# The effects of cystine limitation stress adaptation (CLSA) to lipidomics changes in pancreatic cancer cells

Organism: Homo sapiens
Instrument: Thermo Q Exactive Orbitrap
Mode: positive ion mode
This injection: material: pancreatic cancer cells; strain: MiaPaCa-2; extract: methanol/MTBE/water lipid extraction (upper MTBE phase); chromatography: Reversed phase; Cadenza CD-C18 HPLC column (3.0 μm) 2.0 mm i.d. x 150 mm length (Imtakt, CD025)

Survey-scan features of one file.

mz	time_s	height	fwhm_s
504.3173	1609	5.9e5	38
452.2493	1609	5.6e5	20
350.2172	1609	5.3e5	32
449.2939	1609	5.2e5	31
488.3222	1609	4.9e5	21
241.2274	1609	4.9e5	27
223.0965	1609	4.7e5	67
548.4676	1609	4.7e5	19
360.2016	1609	4.5e5	23
414.2849	1609	4.2e5	23
249.2537	1609	3.9e5	30
918.7537	1612	4.7e6	13
858.7291	1612	4.3e6	14
765.7805	1612	4.2e6	14
866.7805	1612	3.7e6	14
754.7290	1612	3.0e6	9
892.7380	1612	2.9e6	14
950.8741	1612	2.7e6	14
976.8334	1612	1.9e6	14
1002.8475	1612	1.7e6	13
221.1172	1612	1.4e6	340
1362.9438	1612	1.3e6	9
924.8101	1612	1.2e6	14
712.6814	1612	1.1e6	18
909.8310	1612	1.1e6	13
492.4050	1612	1.0e6	27
686.6437	1612	9.5e5	18
450.3577	1612	9.3e5	30
920.8232	1612	7.9e5	55
791.6950	1612	7.6e5	21
737.7500	1612	7.3e5	14
433.2992	1612	6.5e5	34
420.3320	1612	6.0e5	27
478.3896	1612	5.8e5	40
880.7959	1612	5.6e5	18
192.1748	1612	5.4e5	57
314.2325	1612	5.4e5	35
408.2959	1612	5.1e5	35
230.2115	1612	4.7e5	27
493.3205	1612	4.7e5	34
143.1543	1612	4.5e5	24
348.2743	1612	4.3e5	27
156.1577	1612	4.0e5	87
1389.9627	1614	4.0e6	8
840.7643	1614	2.8e6	11
844.6782	1614	2.6e6	11
924.8578	1614	2.3e6	11
978.9033	1614	1.3e6	14
910.8427	1614	1.1e6	13
960.8009	1614	7.0e5	11
962.8746	1614	6.2e5	32
185.2013	1614	5.9e5	87
964.8905	1614	4.8e5	11
383.3307	1617	5.8e6	14
926.7565	1617	3.0e6	11
994.7862	1617	2.2e6	11
769.7261	1617	1.5e6	9
934.8019	1617	1.2e6	20
369.3513	1617	6.3e5	42
188.2284	1617	5.2e5	96
452.2857	1617	4.8e5	17
434.3115	1617	4.7e5	32
1015.8505	1617	4.3e5	11
592.3693	1617	4.0e5	20
832.7148	1620	4.6e6	11
450.3064	1620	8.5e5	35
158.1539	1620	5.0e5	37
272.2220	1620	4.0e5	22
364.1967	1620	3.7e5	30
967.8203	1623	4.2e6	14
968.7699	1623	3.3e6	8
1052.8627	1623	1.2e6	14
906.7736	1623	1.2e6	16
199.1886	1623	8.3e5	55
178.1591	1623	7.4e5	35
184.1697	1625	4.3e6	319
927.8201	1625	2.6e6	12
912.8010	1625	2.3e6	12
279.1589	1625	1.7e6	337
894.8094	1625	1.4e6	32
884.7711	1625	1.0e6	14
403.2886	1625	3.4e5	41
964.8545	1628	4.7e6	14
816.7083	1628	2.8e6	14
996.8008	1631	3.4e6	12
1080.8938	1631	1.0e6	20
921.8268	1631	3.6e5	45
944.7701	1634	5.7e6	11
848.7701	1634	5.4e6	19
938.8394	1634	5.3e6	9
1054.8792	1634	3.6e6	11
855.7477	1634	3.4e6	11
875.7891	1634	2.5e6	26
1013.8359	1634	1.3e6	17
1040.8641	1634	9.5e5	27
1012.8314	1634	9.2e5	14
953.8890	1634	5.6e5	28
1001.8332	1634	4.3e5	22
155.1066	1634	3.6e5	25
860.7701	1637	5.7e6	16
808.7393	1637	5.5e6	8
1390.9752	1637	5.1e6	10
836.7684	1637	4.9e6	10
822.7544	1637	3.5e6	10
1028.8628	1637	2.4e6	14
197.2013	1637	1.8e6	276
830.7232	1637	8.2e5	24
1002.9014	1637	6.9e5	47
824.7696	1639	4.1e6	11
750.6969	1639	3.1e6	11
782.7212	1639	1.8e6	15
183.1857	1639	1.2e6	74
369.3512	1639	1.0e6	15
976.8327	1642	4.0e6	15
962.8173	1642	3.8e6	18
886.7858	1642	3.7e6	30
951.8201	1642	2.6e6	13
856.7391	1642	2.3e6	13
882.7548	1642	2.2e6	21
724.6813	1644	5.1e6	10
1014.8476	1644	1.7e6	16
159.1936	1644	9.9e5	18
524.3067	1644	3.8e5	20
170.1540	1647	4.5e6	323
1056.8947	1647	3.9e6	13
990.8477	1647	3.5e6	25
1016.8626	1647	3.1e6	13
988.8326	1647	2.8e6	15
1002.8477	1647	2.7e6	13
226.2166	1647	1.6e6	240
402.2853	1647	1.6e6	13
360.2380	1647	1.4e6	13
322.1860	1647	1.3e6	19
145.1781	1647	1.2e6	238
388.2694	1647	1.2e6	13
181.1699	1647	1.2e6	13
364.2328	1647	1.2e6	10
1042.8786	1647	1.1e6	13
464.3736	1647	1.1e6	19
244.1907	1647	1.1e6	18
277.1799	1647	1.1e6	46
141.1386	1647	1.0e6	13
364.2567	1647	7.8e5	17
251.1853	1647	7.6e5	198
212.2009	1650	2.8e6	328
383.3307	1650	2.6e6	10
167.1543	1650	2.3e6	13
392.2644	1650	1.1e6	10
713.6059	1650	7.7e5	16
304.2483	1650	4.5e5	17
152.1070	1650	3.8e5	19
170.1903	1650	3.4e5	13
1082.9095	1652	1.7e6	8
166.1227	1652	1.4e6	138
169.1699	1652	1.3e6	134
156.1748	1652	8.2e5	23
934.7851	1655	4.5e6	9
1018.8784	1655	3.6e6	12
180.1383	1655	1.3e6	18
961.8009	1655	9.5e5	18
369.3514	1655	9.3e5	9
1058.9081	1657	1.6e6	19
1044.8918	1657	5.0e5	16
155.1543	1660	4.4e6	257
954.7933	1660	1.7e6	6
1001.8348	1662	2.2e6	17
1000.8293	1662	1.8e6	28
936.8008	1665	4.3e6	15
990.8466	1667	3.1e6	11
186.2270	1667	7.2e5	10
824.7701	1669	5.1e6	12
811.7565	1669	3.5e6	12
213.2325	1669	2.0e6	12
346.2224	1669	7.2e5	14
978.8480	1671	5.0e6	8
227.2480	1671	7.6e5	43
166.1227	1673	2.2e6	10
142.1227	1673	1.7e6	19
976.8319	1677	5.3e6	12
1020.8950	1677	4.7e6	10
958.8233	1679	5.1e6	11
938.8169	1681	5.8e6	22
783.7262	1681	4.7e6	8
932.8081	1681	4.2e6	10
906.7922	1681	2.3e6	12
378.2122	1681	2.0e6	22
1002.8472	1683	3.6e6	12
664.6021	1686	5.6e6	6
882.7899	1688	4.6e6	9
209.2011	1695	2.7e6	12
961.8400	1695	2.5e6	7
934.8224	1698	4.7e6	12
1037.9294	1698	3.6e6	13
158.1902	1698	3.1e6	13
983.8829	1698	2.9e6	9
832.7751	1698	2.9e6	9
184.1696	1698	2.7e6	10
994.8774	1698	2.6e6	9
212.2007	1698	1.6e6	12
1263.1708	1708	4.8e6	7
640.6025	1708	4.8e6	7
937.8426	1708	2.6e6	11
980.8610	1714	3.9e6	27
318.1909	1714	9.4e5	34
942.8472	1716	4.3e6	12
153.1385	1718	5.6e6	40
944.9006	1718	3.4e6	12
945.9037	1718	3.3e6	8
997.9356	1720	2.5e6	12
999.9127	1720	1.8e6	10
998.9092	1720	1.7e6	12
1026.9408	1720	1.6e6	12
1040.9573	1724	4.3e6	10
848.8061	1726	4.9e6	10
1008.8940	1726	3.2e6	17
956.9043	1726	1.4e6	15
822.7910	1728	4.7e6	9
964.8686	1728	1.0e6	17
970.8775	1730	1.8e6	21
376.2334	1730	8.2e5	19
932.9003	1733	5.5e6	8
724.6962	1733	5.1e6	7
712.6957	1737	3.7e6	9
749.6910	1737	1.4e6	11
819.7796	1737	7.5e5	9
940.8686	1740	5.2e6	14
1352.3003	1740	4.7e6	6
1309.2459	1740	4.3e6	9
698.6811	1740	2.1e6	9
1324.2653	1740	1.7e6	9
989.9264	1742	5.4e6	25
1010.9087	1742	4.9e6	18
1307.2327	1742	4.5e6	10
1001.9293	1742	3.9e6	10
1000.9222	1742	3.8e6	12
1068.9885	1742	3.5e6	20
967.8873	1742	1.8e6	7
1040.9563	1742	1.8e6	12
973.9355	1742	1.8e6	15
972.9319	1742	1.6e6	24
1026.9404	1742	1.5e6	15
537.5246	1742	1.4e6	10
902.8541	1742	1.2e6	12
992.8996	1742	1.1e6	14
1024.9650	1742	1.1e6	10
683.6524	1745	5.0e6	10
998.9504	1745	2.7e6	10
966.8842	1745	1.6e6	12
1095.0035	1745	1.5e6	17
290.1596	1745	9.5e5	10
864.7981	1745	8.5e5	12
998.9060	1747	3.0e6	9
734.6810	1747	2.0e6	10
848.7701	1747	1.4e6	15
494.2964	1747	4.2e5	24
318.2274	1747	3.6e5	10
1036.9247	1749	3.1e6	15
932.9014	1752	4.1e6	10
1000.9644	1752	3.8e6	10
942.8850	1752	3.2e6	17
1026.9806	1752	1.0e6	10
1096.0068	1752	9.0e5	19
937.8964	1754	5.8e6	10
1097.0197	1754	5.5e6	12
824.8066	1754	4.2e6	14
766.7432	1754	4.2e6	10
738.7128	1754	3.6e6	12
1083.0036	1754	3.5e6	10
739.7154	1754	3.5e6	10
1054.9712	1754	2.9e6	12
806.7742	1754	2.6e6	12
156.1383	1754	1.8e6	19
376.2331	1754	1.6e6	33
792.7584	1754	1.1e6	12
874.7856	1754	9.4e5	27
392.2277	1754	7.4e5	17
844.7896	1757	2.5e6	15
362.2172	1757	1.1e6	27
818.7719	1757	1.0e6	12
187.2289	1757	4.2e5	22
858.8061	1759	5.8e6	8
1349.2808	1759	2.9e6	10
905.8696	1759	2.7e6	10
832.7901	1759	2.7e6	18
968.9005	1759	1.9e6	20
790.7437	1759	1.4e6	10
930.8865	1759	1.2e6	10
1123.0342	1759	1.1e6	25
420.3320	1759	8.1e5	22
994.9154	1762	2.1e6	10
904.8697	1762	2.1e6	15
1052.9951	1762	8.6e5	15
1065.9605	1762	7.3e5	13
223.0965	1762	3.4e5	21
740.7277	1764	3.6e6	8
1038.9388	1764	2.7e6	27
1026.9397	1764	2.1e6	10
1379.3260	1764	1.5e6	13
419.3156	1764	6.8e5	20
710.6811	1767	4.6e6	10
894.8460	1767	2.7e6	12
762.7119	1767	2.6e6	8
970.9156	1767	2.6e6	15
736.6964	1767	1.4e6	10
737.7004	1767	1.1e6	8
853.8413	1767	1.0e6	14
903.8200	1767	8.9e5	17
1124.0388	1767	7.7e5	20
987.9552	1767	7.1e5	10
1028.9960	1769	4.9e6	10
1055.0120	1769	1.5e6	16
1111.0350	1769	1.3e6	10
1125.0497	1772	2.4e6	11
1055.9688	1772	6.2e5	16
1067.9746	1772	5.9e5	31
244.1544	1772	5.7e5	7
825.7736	1772	5.4e5	16
274.2014	1772	5.0e5	15
823.7570	1772	4.6e5	14
213.2041	1772	4.3e5	14
962.9471	1774	5.6e6	14
979.9420	1774	2.4e6	19
852.8380	1774	2.1e6	16
996.9315	1774	1.9e6	18
1081.0250	1774	1.1e6	8
154.1420	1774	1.1e6	67
934.9186	1776	3.3e6	9
1151.0647	1776	3.6e5	16
834.8060	1778	4.1e6	8
860.8218	1778	3.5e6	8
932.9015	1778	2.8e6	8
794.7744	1778	2.5e6	8
820.7893	1778	2.1e6	8
766.7433	1778	2.0e6	13
818.7749	1778	1.7e6	8
1022.9452	1778	1.7e6	11
846.8057	1778	1.4e6	13
806.7740	1778	1.3e6	8
792.7587	1778	1.0e6	13
958.9171	1778	7.0e5	9
188.1282	1778	6.9e5	31
975.9512	1778	6.3e5	13
288.1806	1778	6.1e5	18
1028.9545	1780	4.5e6	11
1113.0517	1780	2.8e6	16
922.8766	1780	9.4e5	19
1066.9713	1780	9.0e5	26
781.7619	1780	7.0e5	14
288.2533	1782	3.4e5	47
972.9326	1785	5.2e6	10
936.9326	1785	4.9e6	7
1017.9996	1785	4.8e6	10
1057.0272	1785	3.7e6	10
906.8847	1785	3.1e6	12
998.9446	1785	1.0e6	33
764.7280	1787	3.1e6	10
1068.9874	1787	1.2e6	10
874.7859	1787	1.0e6	21
1083.0412	1787	6.2e5	14
945.8653	1787	5.1e5	21
330.2639	1787	4.9e5	42
464.2858	1787	4.9e5	26
150.1277	1787	4.6e5	17
1127.0675	1790	5.1e6	10
1006.9680	1790	4.5e6	17
738.7121	1790	4.4e6	12
181.1700	1790	1.6e6	186
142.1227	1790	1.5e6	21
1024.9629	1790	1.4e6	17
790.7435	1790	1.3e6	12
791.7463	1790	1.2e6	10
782.7738	1790	9.0e5	7
460.3272	1790	7.3e5	10
1109.0567	1790	7.1e5	7
228.2322	1790	4.8e5	18
183.1857	1792	1.5e6	180
303.2642	1792	6.7e5	17
880.8690	1792	5.9e5	12
436.3422	1792	5.3e5	14
254.2479	1792	5.2e5	12
448.3272	1792	5.2e5	19
490.3014	1792	5.1e5	35
168.1577	1792	4.9e5	17
237.2327	1792	4.7e5	10
449.2943	1792	4.4e5	19
210.2216	1792	4.4e5	22
960.9367	1795	2.6e6	10
1057.9852	1795	1.0e6	8
235.1693	1795	9.0e5	81
1141.0796	1795	7.0e5	11
894.8457	1795	5.6e5	38
451.3616	1795	5.1e5	19
199.1807	1797	7.6e5	11
848.8216	1800	2.7e6	14
820.7908	1800	2.3e6	14
834.8063	1800	1.8e6	14
331.2955	1800	7.5e5	97
334.2224	1800	7.0e5	28
153.0911	1800	5.2e5	17
794.7757	1801	4.7e6	9
